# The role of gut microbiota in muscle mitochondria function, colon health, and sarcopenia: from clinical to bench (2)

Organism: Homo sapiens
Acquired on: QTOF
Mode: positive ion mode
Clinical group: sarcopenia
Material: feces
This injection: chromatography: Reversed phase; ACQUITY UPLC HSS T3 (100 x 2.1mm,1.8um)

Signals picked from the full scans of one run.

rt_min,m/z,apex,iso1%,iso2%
6.04,291.088,4.7e2,-,-
6.04,529.890,3.5e2,-,-
6.04,251.163,3.4e2,-,-
6.05,275.123,4.8e2,-,-
6.06,293.172,4.2e2,-,-
6.06,310.133,4.1e2,-,-
6.06,80.948,3.9e2,-,-
6.07,253.142,3.7e2,-,-
6.07,187.064,3.7e2,-,-
6.07,195.138,3.2e2,-,-
6.07,228.196,3.0e2,-,-
6.08,241.179,5.5e2,-,-
6.08,295.227,1.1e3,-,-
6.08,483.250,3.8e2,-,-
6.08,240.988,3.4e2,-,-
6.11,247.170,4.5e2,-,-
6.13,366.159,7.5e2,-,-
6.13,99.980,3.5e2,-,-
6.17,247.086,5.1e2,-,-
6.17,367.208,3.4e2,-,-
6.18,80.948,2.7e2,-,-
6.19,301.154,1.3e3,-,-
6.19,465.323,3.0e2,-,-
6.20,145.123,6.8e2,-,-
6.20,412.320,5.9e2,-,-
6.21,306.085,4.5e2,-,-
6.22,89.060,8.6e2,-,-
6.22,385.113,5.0e2,-,-
6.22,287.133,4.2e2,-,-
6.22,293.172,2.8e2,-,-
6.23,531.363,3.2e2,-,-
6.23,325.198,2.9e2,-,-
6.23,107.070,2.4e2,-,-
6.25,81.070,3.6e2,-,-
6.26,318.228,1.4e3,-,-
6.26,347.182,4.0e2,-,-
6.27,441.226,1.3e3,31,-
6.27,182.050,1.2e3,-,-
6.27,301.201,1.1e3,-,-
6.27,237.185,8.7e2,-,-
